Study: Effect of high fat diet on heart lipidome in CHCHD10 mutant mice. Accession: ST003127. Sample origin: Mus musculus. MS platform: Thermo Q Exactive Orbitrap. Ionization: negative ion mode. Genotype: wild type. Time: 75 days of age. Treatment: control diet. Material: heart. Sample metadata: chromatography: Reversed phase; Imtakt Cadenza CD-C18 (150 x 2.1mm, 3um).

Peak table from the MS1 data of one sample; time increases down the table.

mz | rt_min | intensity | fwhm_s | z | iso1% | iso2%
576.5430 | 19.18 | 3.2e5 | 8 | - | - | -
634.8803 | 19.18 | 2.3e5 | 35 | - | - | -
567.5113 | 19.18 | 2.3e5 | 9 | 1 | 54 | -
1540.0721 | 19.18 | 2.3e5 | 8 | - | - | -
962.6340 | 19.18 | 1.7e5 | 14 | - | - | -
650.9514 | 19.18 | 1.4e5 | 8 | - | - | -
236.1050 | 19.18 | 1.4e5 | 13 | - | - | -
726.5456 | 19.18 | 1.1e5 | 3 | - | - | -
327.2328 | 19.18 | 5.0e4 | 14 | - | - | -
840.5748 | 19.20 | 4.4e5 | 12 | - | - | -
1586.1498 | 19.20 | 4.4e5 | 9 | - | - | -
904.5048 | 19.20 | 4.2e5 | 14 | 1 | 47 | -
773.9733 | 19.20 | 3.7e5 | 10 | - | - | -
1580.1054 | 19.20 | 3.5e5 | 7 | 1 | 82 | 58
775.0989 | 19.20 | 2.8e5 | 9 | - | - | -
961.4784 | 19.20 | 2.7e5 | 12 | 1 | 58 | -
819.5336 | 19.20 | 2.0e5 | 13 | - | - | -
575.4826 | 19.20 | 1.9e5 | 10 | - | - | -
1556.1052 | 19.20 | 1.9e5 | 7 | 1 | 83 | -
1584.1299 | 19.20 | 1.8e5 | 13 | 1 | 117 | -
874.4718 | 19.20 | 1.8e5 | 13 | - | - | -
775.1264 | 19.20 | 1.8e5 | 9 | 3 | 204 | -
888.5262 | 19.20 | 1.7e5 | 12 | - | - | -
966.5686 | 19.20 | 1.5e5 | 6 | - | - | -
210.3881 | 19.20 | 1.1e5 | 8 | - | - | -
210.3831 | 19.20 | 9.6e4 | 10 | - | - | -
754.5580 | 19.20 | 8.1e4 | 8 | - | - | -
209.6803 | 19.20 | 5.0e4 | 9 | - | - | -
209.6762 | 19.20 | 4.7e4 | 8 | - | - | -
712.5273 | 19.22 | 1.8e5 | 10 | 1 | 72 | -
1560.1302 | 19.22 | 1.5e5 | 10 | 1 | 126 | -
1535.1198 | 19.22 | 1.2e5 | 6 | - | - | -
632.8849 | 19.22 | 1.0e5 | 9 | - | - | -
600.8962 | 19.22 | 5.6e4 | 21 | - | - | -
961.6251 | 19.24 | 2.6e5 | 13 | - | - | -
866.5893 | 19.24 | 2.5e5 | 14 | - | - | -
1521.1570 | 19.24 | 2.0e5 | 5 | 1 | 66 | -
309.1708 | 19.24 | 4.8e4 | 23 | - | - | -
818.5310 | 19.26 | 4.0e5 | 13 | - | - | -
832.5013 | 19.26 | 2.0e5 | 14 | - | - | -
872.5184 | 19.26 | 1.9e5 | 9 | - | - | -
841.5776 | 19.26 | 1.8e5 | 15 | - | - | -
922.4745 | 19.26 | 1.5e5 | 12 | - | - | -
773.5296 | 19.26 | 9.5e4 | 5 | - | - | -
242.1756 | 19.26 | 9.0e4 | 5 | - | - | -
1133.7060 | 19.28 | 3.7e5 | 10 | 1 | 59 | -
894.6226 | 19.28 | 1.3e5 | 8 | - | - | -
340.2029 | 19.28 | 9.3e4 | 31 | - | - | -
614.5093 | 19.28 | 8.2e4 | 7 | - | - | -
760.5296 | 19.28 | 7.2e4 | 16 | - | - | -
565.5083 | 19.28 | 6.3e4 | 5 | - | - | -
1259.7517 | 19.30 | 4.3e5 | 17 | - | - | -
866.6295 | 19.30 | 3.4e5 | 13 | 1 | 69 | -
910.5226 | 19.30 | 3.1e5 | 16 | 1 | 66 | -
676.5127 | 19.30 | 2.3e5 | 7 | - | - | -
867.5957 | 19.30 | 1.6e5 | 21 | - | - | -
562.5204 | 19.30 | 1.4e5 | 9 | - | - | -
922.5805 | 19.30 | 1.0e5 | 6 | - | - | -
1338.0728 | 19.30 | 9.3e4 | 7 | - | - | -
948.5968 | 19.30 | 9.2e4 | 15 | - | - | -
1261.7572 | 19.32 | 1.3e5 | 16 | - | - | -
885.5478 | 19.32 | 9.8e4 | 17 | - | - | -
932.6388 | 19.32 | 9.5e4 | 7 | - | - | -
1181.7030 | 19.32 | 9.2e4 | 6 | - | - | -
850.5579 | 19.32 | 8.6e4 | 25 | - | - | -
814.5948 | 19.34 | 5.4e5 | 9 | 1 | 42 | -
899.6129 | 19.34 | 4.6e5 | 8 | 1 | 50 | -
873.5971 | 19.34 | 3.2e5 | 12 | 1 | 51 | -
872.5941 | 19.34 | 3.1e5 | 7 | - | - | -
1536.0985 | 19.34 | 1.6e5 | 10 | 1 | 77 | -
630.5144 | 19.34 | 1.2e5 | 6 | - | - | -
312.1719 | 19.34 | 1.1e5 | 7 | - | - | -
1578.1445 | 19.34 | 9.9e4 | 13 | - | - | -
647.5039 | 19.34 | 7.7e4 | 5 | - | - | -
822.6023 | 19.36 | 1.5e5 | 7 | 1 | 74 | -
886.5565 | 19.36 | 1.1e5 | 10 | 1 | 73 | -
925.5963 | 19.36 | 9.4e4 | 10 | - | - | -
1356.0824 | 19.37 | 1.5e5 | 8 | 1 | 112 | -
865.5785 | 19.37 | 9.0e4 | 14 | - | - | -
922.5125 | 19.39 | 3.9e5 | 12 | 1 | 49 | -
1265.8104 | 19.39 | 3.8e5 | 9 | 1 | 80 | 37
791.9647 | 19.39 | 2.6e5 | 9 | - | - | -
937.4809 | 19.39 | 1.0e5 | 14 | - | - | -
1560.0999 | 19.41 | 3.3e5 | 12 | 1 | 102 | -
890.5332 | 19.41 | 2.7e5 | 12 | 1 | 33 | -
979.6367 | 19.41 | 2.2e5 | 10 | 1 | 57 | -
850.5124 | 19.41 | 2.0e5 | 12 | - | - | -
924.5975 | 19.41 | 1.9e5 | 15 | - | - | -
940.4851 | 19.41 | 1.2e5 | 9 | 1 | 72 | 71
762.5432 | 19.43 | 4.2e5 | 12 | 1 | 59 | -
754.5619 | 19.43 | 2.8e5 | 16 | - | - | -
979.4862 | 19.43 | 1.9e5 | 10 | 1 | 53 | -
481.3324 | 19.43 | 8.2e4 | 16 | - | - | -
1593.1019 | 19.43 | 7.9e4 | 7 | - | - | -
299.2589 | 19.43 | 7.8e4 | 9 | - | - | -
928.5316 | 19.45 | 4.0e5 | 13 | 1 | 64 | -
1584.0988 | 19.45 | 2.7e5 | 10 | 1 | 102 | -
473.2824 | 19.45 | 1.4e5 | 31 | - | - | -
906.5341 | 19.45 | 1.1e5 | 9 | - | - | -
892.4809 | 19.45 | 1.0e5 | 10 | - | - | -
1538.1048 | 19.45 | 9.5e4 | 8 | - | - | -
997.5325 | 19.45 | 9.0e4 | 12 | - | - | -
984.5857 | 19.45 | 8.3e4 | 8 | - | - | -
876.5168 | 19.47 | 4.0e5 | 13 | - | - | -
891.5973 | 19.47 | 2.3e5 | 9 | 1 | 80 | -
852.5129 | 19.47 | 1.5e5 | 13 | - | - | -
851.5179 | 19.47 | 1.3e5 | 14 | - | - | -
233.1543 | 19.47 | 1.2e5 | 10 | - | - | -
910.6464 | 19.47 | 1.1e5 | 5 | - | - | -
836.5440 | 19.49 | 4.4e5 | 9 | - | - | -
730.5393 | 19.49 | 3.9e5 | 9 | 1 | 47 | -
1281.8431 | 19.49 | 1.8e5 | 7 | 1 | 68 | -
326.1873 | 19.49 | 1.1e5 | 12 | - | - | -
294.1788 | 19.49 | 9.7e4 | 23 | - | - | -
265.1474 | 19.49 | 8.2e4 | 9 | - | - | -
853.5271 | 19.49 | 7.8e4 | 6 | - | - | -
831.5541 | 19.49 | 6.2e4 | 5 | - | - | -
938.4872 | 19.49 | 5.8e4 | 12 | - | - | -
990.5032 | 19.49 | 5.5e4 | 5 | - | - | -
864.6111 | 19.51 | 3.7e5 | 9 | 1 | 59 | -
664.3087 | 19.51 | 1.6e5 | 8 | - | - | -
1566.0853 | 19.51 | 1.2e5 | 7 | - | - | -
221.1543 | 19.51 | 1.0e5 | 21 | - | - | -
773.5317 | 19.51 | 6.2e4 | 10 | - | - | -
762.5079 | 19.51 | 5.9e4 | 86 | - | - | -
738.5439 | 19.51 | 5.2e4 | 10 | - | - | -
736.5706 | 19.53 | 2.9e5 | 9 | 1 | 57 | 19
756.5541 | 19.53 | 2.4e5 | 13 | - | - | -
1494.0936 | 19.53 | 1.2e5 | 5 | - | - | -
1223.6881 | 19.53 | 1.2e5 | 7 | - | - | -
1275.7010 | 19.53 | 1.1e5 | 6 | - | - | -
890.5921 | 19.53 | 1.1e5 | 8 | - | - | -
1543.0904 | 19.53 | 9.7e4 | 7 | - | - | -
667.5163 | 19.53 | 7.4e4 | 6 | - | - | -
1518.0870 | 19.53 | 6.5e4 | 6 | - | - | -
1580.1625 | 19.55 | 3.0e5 | 16 | 1 | 90 | -
1520.1042 | 19.55 | 1.3e5 | 7 | 1 | 67 | -
296.4369 | 19.55 | 1.2e5 | 8 | - | - | -
1238.6477 | 19.55 | 1.1e5 | 6 | - | - | -
602.8912 | 19.55 | 1.1e5 | 12 | - | - | -
296.6877 | 19.55 | 9.7e4 | 7 | - | - | -
635.8824 | 19.55 | 9.5e4 | 8 | - | - | -
894.6239 | 19.57 | 4.3e5 | 10 | 1 | 56 | 19
845.5494 | 19.57 | 2.2e5 | 17 | - | - | -
803.5814 | 19.57 | 2.1e5 | 6 | - | - | -
1526.0933 | 19.57 | 1.6e5 | 7 | 1 | 58 | -
880.5018 | 19.57 | 1.1e5 | 8 | - | - | -
798.5623 | 19.57 | 1.1e5 | 6 | - | - | -
874.5779 | 19.59 | 5.4e5 | 12 | 1 | 45 | 22
1512.1349 | 19.59 | 3.7e5 | 7 | 1 | 97 | 49
1528.1097 | 19.59 | 3.3e5 | 7 | 1 | 80 | 50
813.5402 | 19.59 | 3.1e5 | 9 | 1 | 42 | -
1554.1416 | 19.59 | 1.8e5 | 13 | 1 | 101 | 74
1452.0778 | 19.59 | 1.4e5 | 6 | 1 | 95 | 46
886.5189 | 19.59 | 1.2e5 | 9 | - | - | -
765.5632 | 19.59 | 7.1e4 | 7 | - | - | -
1579.1466 | 19.61 | 7.3e4 | 10 | - | - | -
980.5344 | 19.61 | 6.7e4 | 13 | - | - | -
747.5504 | 19.61 | 5.9e4 | 8 | - | - | -
1594.1966 | 19.62 | 5.0e5 | 8 | 1 | 84 | 49
746.5712 | 19.62 | 3.0e5 | 7 | 1 | 31 | -
1381.8566 | 19.62 | 2.6e5 | 12 | 1 | 69 | 48
986.1693 | 19.62 | 2.3e5 | 7 | 2 | 81 | -
1488.1374 | 19.62 | 2.1e5 | 10 | 1 | 85 | 42
1563.1525 | 19.62 | 1.8e5 | 6 | - | - | -
937.6307 | 19.62 | 1.0e5 | 9 | - | - | -
1564.1661 | 19.64 | 5.4e5 | 10 | 1 | 105 | 47
208.4052 | 19.64 | 1.5e5 | 12 | - | - | -
1568.1754 | 19.64 | 1.3e5 | 6 | - | - | -
208.1543 | 19.66 | 3.4e5 | 10 | - | - | -
962.5666 | 19.66 | 2.1e5 | 13 | 1 | 73 | -
870.6211 | 19.66 | 1.7e5 | 15 | - | - | -
1379.9747 | 19.66 | 1.3e5 | 8 | 2 | 166 | -
729.5446 | 19.66 | 1.2e5 | 8 | - | - | -
1535.1866 | 19.66 | 9.0e4 | 14 | - | - | -
1509.1736 | 19.68 | 2.1e5 | 7 | 1 | 98 | -
832.7368 | 19.68 | 1.3e5 | 8 | - | - | -
1037.5869 | 19.68 | 9.1e4 | 12 | - | - | -
916.5708 | 19.70 | 3.0e5 | 13 | 1 | 72 | -
968.5827 | 19.70 | 2.6e5 | 16 | 1 | 53 | -
884.5744 | 19.70 | 1.7e5 | 12 | - | - | -
1562.1535 | 19.70 | 1.3e5 | 10 | - | - | -
973.6881 | 19.70 | 9.9e4 | 13 | - | - | -
1365.4829 | 19.70 | 9.8e4 | 6 | 1 | 112 | -
804.5543 | 19.70 | 9.0e4 | 8 | - | - | -
1166.9904 | 19.70 | 8.3e4 | 44 | - | - | -
946.5845 | 19.70 | 8.2e4 | 10 | - | - | -
989.6998 | 19.70 | 8.1e4 | 13 | - | - | -
885.5462 | 19.70 | 7.6e4 | 10 | - | - | -
1562.2580 | 19.72 | 3.1e5 | 7 | 1 | 85 | 48
852.6059 | 19.72 | 7.0e4 | 8 | - | - | -
676.5293 | 19.72 | 6.9e4 | 8 | - | - | -
793.5997 | 19.74 | 5.4e5 | 10 | - | - | -
1355.8415 | 19.74 | 2.4e5 | 10 | 1 | 84 | 45
933.5897 | 19.74 | 1.2e5 | 5 | - | - | -
892.6060 | 19.74 | 1.2e5 | 15 | 1 | 55 | -
890.5624 | 19.74 | 1.1e5 | 15 | - | - | -
1551.1819 | 19.74 | 8.3e4 | 10 | 1 | 75 | -
200.9098 | 19.74 | 6.8e4 | 9 | - | - | -
861.5895 | 19.74 | 5.2e4 | 13 | - | - | -
1582.1777 | 19.76 | 3.3e5 | 8 | 1 | 100 | 69
866.6289 | 19.76 | 2.6e5 | 12 | 1 | 42 | -
601.5162 | 19.76 | 2.4e5 | 9 | 1 | 57 | -
845.6323 | 19.76 | 1.4e5 | 12 | - | - | -
795.6358 | 19.76 | 9.7e4 | 10 | - | - | -
1482.9033 | 19.76 | 8.9e4 | 7 | - | - | -
756.5549 | 19.78 | 4.5e5 | 9 | 1 | 45 | 19
923.6468 | 19.78 | 2.8e5 | 17 | 1 | 50 | -
1553.1998 | 19.78 | 2.7e5 | 9 | 1 | 100 | -
888.6035 | 19.78 | 1.5e5 | 13 | - | - | -
872.6534 | 19.78 | 1.4e5 | 15 | 1 | 58 | -
939.6034 | 19.78 | 1.4e5 | 14 | - | - | -
887.5940 | 19.78 | 1.1e5 | 9 | - | - | -
988.6966 | 19.78 | 9.6e4 | 18 | - | - | -
1525.1693 | 19.78 | 6.3e4 | 7 | - | - | -
907.6275 | 19.78 | 6.1e4 | 6 | - | - | -
950.6094 | 19.78 | 5.8e4 | 8 | - | - | -
786.6018 | 19.78 | 5.1e4 | 10 | - | - | -
926.6101 | 19.80 | 4.3e5 | 14 | - | - | -
857.5632 | 19.80 | 1.6e5 | 10 | - | - | -
848.5943 | 19.80 | 1.4e5 | 14 | - | - | -
1537.2034 | 19.80 | 7.6e4 | 13 | - | - | -
1577.1937 | 19.80 | 5.2e4 | 9 | - | - | -
991.6347 | 19.80 | 4.7e4 | 10 | - | - | -
1514.1512 | 19.82 | 1.8e5 | 8 | 1 | 105 | 48
879.5477 | 19.82 | 1.7e5 | 14 | - | - | -
1257.7314 | 19.82 | 1.1e5 | 16 | - | - | -
928.6165 | 19.82 | 9.8e4 | 5 | - | - | -
1454.0968 | 19.82 | 6.9e4 | 5 | - | - | -
875.6140 | 19.84 | 2.8e5 | 15 | 1 | 63 | -
1485.1749 | 19.84 | 1.4e5 | 8 | 1 | 91 | 55
930.5462 | 19.84 | 1.1e5 | 13 | - | - | -
1522.1213 | 19.84 | 1.1e5 | 8 | 1 | 86 | -
886.5579 | 19.84 | 1.1e5 | 13 | - | - | -
1579.2124 | 19.84 | 1.1e5 | 7 | - | - | -
1542.1746 | 19.84 | 5.0e4 | 13 | - | - | -
207.1387 | 19.84 | 4.5e4 | 14 | - | - | -
866.5911 | 19.86 | 3.2e5 | 14 | 1 | 59 | -
819.6160 | 19.86 | 2.7e5 | 13 | - | - | -
836.5438 | 19.86 | 2.5e5 | 13 | 1 | 71 | -
1511.1845 | 19.86 | 1.7e5 | 17 | 1 | 68 | -
1173.7358 | 19.86 | 1.5e5 | 13 | 1 | 70 | -
916.6450 | 19.86 | 8.4e4 | 13 | - | - | -
852.5264 | 19.86 | 7.4e4 | 10 | - | - | -
1520.1040 | 19.86 | 5.3e4 | 9 | 1 | 86 | -
730.5561 | 19.86 | 5.0e4 | 7 | - | - | -
664.5150 | 19.86 | 4.7e4 | 6 | - | - | -
613.5159 | 19.87 | 5.0e5 | 10 | 1 | 42 | 13
764.5592 | 19.87 | 4.1e5 | 13 | 1 | 49 | -
1233.7332 | 19.87 | 3.8e5 | 15 | 1 | 64 | -
535.5196 | 19.87 | 2.8e5 | 9 | 1 | 48 | -
769.6196 | 19.87 | 2.4e5 | 9 | 1 | 40 | -
927.6153 | 19.87 | 2.1e5 | 15 | - | - | -
868.6053 | 19.87 | 1.8e5 | 16 | - | - | -
842.6291 | 19.87 | 1.7e5 | 8 | 1 | 53 | -
856.5492 | 19.87 | 1.1e5 | 8 | - | - | -
1263.0719 | 19.87 | 9.4e4 | 8 | 1 | 119 | -
853.5327 | 19.87 | 8.1e4 | 10 | 1 | 77 | -
878.5350 | 19.87 | 7.7e4 | 15 | - | - | -
985.5693 | 19.87 | 7.6e4 | 8 | - | - | -
880.5518 | 19.87 | 6.4e4 | 9 | - | - | -
821.5517 | 19.87 | 6.2e4 | 10 | - | - | -
856.5044 | 19.87 | 6.1e4 | 9 | - | - | -
695.5041 | 19.89 | 4.8e5 | 13 | 1 | 49 | 17
1261.7653 | 19.89 | 2.6e5 | 17 | 1 | 70 | -
811.5239 | 19.89 | 2.6e5 | 10 | 1 | 37 | -
586.4963 | 19.89 | 2.1e5 | 9 | 1 | 28 | 34
965.6199 | 19.89 | 1.6e5 | 13 | 1 | 43 | -
847.6945 | 19.89 | 1.2e5 | 12 | 1 | 68 | -
862.5185 | 19.89 | 1.2e5 | 8 | 1 | 55 | -
1258.7369 | 19.89 | 1.1e5 | 14 | 1 | 51 | -
681.5228 | 19.89 | 1.1e5 | 13 | - | - | -
994.5983 | 19.89 | 1.0e5 | 8 | 1 | 60 | -
784.5039 | 19.89 | 9.7e4 | 7 | - | - | -
581.8967 | 19.89 | 7.7e4 | 7 | - | - | -
847.5697 | 19.89 | 7.2e4 | 10 | - | - | -
713.5259 | 19.89 | 6.3e4 | 9 | - | - | -
1301.7204 | 19.89 | 5.4e4 | 10 | - | - | -
773.5325 | 19.89 | 4.8e4 | 15 | - | - | -
1279.8257 | 19.91 | 4.8e5 | 9 | 1 | 74 | 40
843.5366 | 19.91 | 1.4e5 | 27 | - | - | -
581.4882 | 19.91 | 1.3e5 | 10 | - | - | -
722.6060 | 19.91 | 1.2e5 | 10 | 1 | 45 | -
861.7138 | 19.91 | 1.1e5 | 9 | 1 | 66 | -
675.5364 | 19.91 | 8.5e4 | 9 | - | - | -
625.5529 | 19.93 | 1.6e5 | 10 | 1 | 37 | -
914.6222 | 19.93 | 1.4e5 | 13 | - | - | -
890.6306 | 19.93 | 1.1e5 | 9 | 1 | 87 | -
934.6192 | 19.93 | 1.0e5 | 7 | 1 | 49 | -
877.5316 | 19.93 | 9.6e4 | 16 | - | - | -
875.7288 | 19.93 | 9.5e4 | 9 | - | - | -
628.5530 | 19.95 | 1.6e5 | 10 | 1 | 48 | -
645.5423 | 19.95 | 1.5e5 | 12 | 1 | 41 | -
859.5282 | 19.95 | 1.3e5 | 16 | - | - | -
663.4335 | 19.95 | 9.2e4 | 8 | - | - | -
760.5655 | 19.95 | 9.2e4 | 8 | - | - | -
1331.8180 | 19.95 | 9.1e4 | 8 | 1 | 77 | -
851.5180 | 19.95 | 6.6e4 | 15 | - | - | -
887.5584 | 19.95 | 6.4e4 | 13 | - | - | -
1504.1076 | 19.95 | 5.4e4 | 7 | - | - | -
825.6059 | 19.97 | 2.7e5 | 9 | 1 | 69 | 18
896.6394 | 19.97 | 1.2e5 | 10 | - | - | -
870.5659 | 19.97 | 1.1e5 | 8 | 1 | 61 | -
722.5509 | 19.97 | 9.3e4 | 10 | - | - | -
910.5191 | 19.97 | 6.1e4 | 13 | - | - | -
1313.0877 | 19.97 | 4.5e4 | 6 | - | - | -
1561.2022 | 19.99 | 6.4e4 | 8 | 1 | 84 | -
622.5421 | 20.01 | 4.1e5 | 9 | 1 | 42 | 14
912.5360 | 20.01 | 3.1e5 | 9 | 1 | 50 | 17
1554.1281 | 20.01 | 1.4e5 | 7 | 1 | 103 | -
1564.1652 | 20.01 | 8.7e4 | 6 | 1 | 78 | 43
902.5096 | 20.01 | 8.2e4 | 9 | 1 | 47 | -
980.5241 | 20.01 | 7.3e4 | 8 | 1 | 72 | -
963.6439 | 20.01 | 5.4e4 | 6 | - | - | -
1577.1074 | 20.01 | 4.7e4 | 6 | - | - | -
729.5644 | 20.03 | 5.0e5 | 11 | 1 | 32 | -
639.5322 | 20.03 | 3.5e5 | 11 | 1 | 43 | 11
839.5582 | 20.03 | 3.0e5 | 11 | 1 | 48 | -
929.5279 | 20.03 | 1.4e5 | 8 | 1 | 41 | -
790.5741 | 20.03 | 9.7e4 | 13 | 1 | 51 | -
612.5137 | 20.03 | 9.1e4 | 8 | - | - | -
1199.7962 | 20.03 | 5.7e4 | 8 | - | - | -
1571.1220 | 20.03 | 5.6e4 | 17 | - | - | -
946.5148 | 20.03 | 5.3e4 | 11 | - | - | -
777.5046 | 20.03 | 5.3e4 | 5 | - | - | -
918.6602 | 20.05 | 3.7e5 | 9 | 1 | 59 | 16
786.5271 | 20.05 | 2.7e5 | 8 | 1 | 47 | -
584.5253 | 20.05 | 1.4e5 | 6 | 1 | 52 | -
1135.7194 | 20.05 | 1.3e5 | 21 | 1 | 78 | 30
601.5155 | 20.05 | 1.1e5 | 6 | 1 | 39 | -
715.5764 | 20.05 | 1.1e5 | 9 | 1 | 51 | -
1544.1039 | 20.05 | 8.4e4 | 11 | 1 | 105 | 68
686.5750 | 20.05 | 5.9e4 | 8 | 1 | 45 | -
789.5495 | 20.05 | 5.5e4 | 28 | - | - | -
1034.7381 | 20.05 | 5.4e4 | 8 | - | - | -
703.5637 | 20.05 | 5.2e4 | 7 | - | - | -
1522.1210 | 20.07 | 1.9e5 | 8 | 1 | 98 | 74
782.5701 | 20.07 | 6.8e4 | 13 | 1 | 63 | -
1532.1636 | 20.07 | 5.9e4 | 12 | 1 | 90 | -
964.4938 | 20.07 | 5.8e4 | 11 | 1 | 90 | -
309.1711 | 20.07 | 5.6e4 | 32 | - | - | -
928.5084 | 20.07 | 5.6e4 | 5 | - | - | -
1496.1062 | 20.07 | 5.5e4 | 12 | 1 | 117 | 81
838.5603 | 20.09 | 2.0e5 | 22 | - | - | -
803.5205 | 20.09 | 1.5e5 | 12 | 1 | 61 | 21
897.5202 | 20.09 | 1.2e5 | 11 | - | - | -
896.5071 | 20.09 | 6.3e4 | 11 | - | - | -
1538.1141 | 20.09 | 4.5e4 | 9 | 1 | 93 | -
1464.1025 | 20.09 | 4.5e4 | 7 | 1 | 102 | -
908.6388 | 20.11 | 2.3e5 | 11 | 1 | 65 | -
1490.1171 | 20.11 | 2.0e5 | 8 | 1 | 94 | 58
868.6448 | 20.11 | 1.7e5 | 11 | 1 | 48 | -
828.5182 | 20.11 | 1.3e5 | 11 | - | - | -
875.5150 | 20.11 | 8.4e4 | 14 | - | - | -
1512.1019 | 20.11 | 7.9e4 | 9 | 1 | 108 | 75
931.6417 | 20.11 | 5.7e4 | 8 | - | - | -
880.5303 | 20.13 | 3.6e5 | 11 | 1 | 43 | 17
807.5499 | 20.13 | 2.7e5 | 9 | 1 | 56 | -
802.5158 | 20.13 | 1.8e5 | 11 | - | - | -
788.5489 | 20.13 | 1.0e5 | 23 | - | - | -
948.5192 | 20.13 | 9.4e4 | 12 | 1 | 54 | -
874.5108 | 20.13 | 9.3e4 | 9 | - | - | -
1178.7813 | 20.13 | 8.9e4 | 11 | 1 | 80 | -
870.5000 | 20.13 | 5.4e4 | 11 | - | - | -
888.5724 | 20.13 | 5.0e4 | 13 | - | - | -
1521.1081 | 20.13 | 4.5e4 | 8 | - | - | -
892.6434 | 20.15 | 3.5e5 | 9 | 1 | 54 | -
976.6960 | 20.15 | 2.4e5 | 9 | 1 | 59 | 21
820.5478 | 20.15 | 1.8e5 | 11 | 1 | 41 | -
862.5606 | 20.15 | 1.6e5 | 11 | - | - | -
760.5660 | 20.15 | 9.8e4 | 12 | 1 | 57 | -
688.5293 | 20.15 | 5.5e4 | 7 | - | - | -
993.6832 | 20.15 | 5.0e4 | 7 | 1 | 63 | -
931.4919 | 20.15 | 4.7e4 | 7 | 1 | 86 | -
714.5457 | 20.17 | 1.4e5 | 13 | 1 | 53 | -
943.6727 | 20.17 | 7.7e4 | 9 | 1 | 77 | -
832.5451 | 20.17 | 5.5e4 | 6 | - | - | -
1008.7229 | 20.17 | 5.2e4 | 13 | 1 | 70 | -
914.6114 | 20.19 | 1.9e5 | 11 | 1 | 50 | -
863.6136 | 20.19 | 1.4e5 | 9 | 1 | 56 | 21
855.5489 | 20.19 | 8.3e4 | 20 | - | - | -
873.6339 | 20.19 | 7.6e4 | 11 | - | - | -
675.5374 | 20.19 | 6.2e4 | 11 | 1 | 53 | -
836.5927 | 20.21 | 5.6e4 | 9 | 1 | 76 | 49
658.5462 | 20.21 | 5.6e4 | 6 | - | - | -
633.6200 | 20.21 | 4.5e4 | 15 | - | - | -
1152.7633 | 20.23 | 1.2e5 | 8 | 1 | 66 | 27
1369.8578 | 20.23 | 1.2e5 | 8 | 1 | 68 | 35
952.6285 | 20.23 | 1.1e5 | 9 | - | - | -
1183.7180 | 20.23 | 9.7e4 | 21 | 1 | 86 | -
901.6326 | 20.23 | 7.1e4 | 5 | - | - | -
790.5994 | 20.25 | 4.2e5 | 11 | 1 | 55 | -
910.6560 | 20.25 | 2.8e5 | 11 | - | - | -
772.5787 | 20.25 | 2.6e5 | 22 | - | - | -
816.6136 | 20.25 | 2.3e5 | 13 | - | - | -
1586.9525 | 20.25 | 1.4e5 | 11 | 1 | 99 | 47
698.5496 | 20.25 | 1.2e5 | 9 | 1 | 55 | 21
866.6295 | 20.25 | 1.1e5 | 9 | 1 | 46 | -
1002.7114 | 20.25 | 6.4e4 | 11 | 1 | 61 | -
849.6697 | 20.27 | 2.5e5 | 11 | 1 | 49 | 15
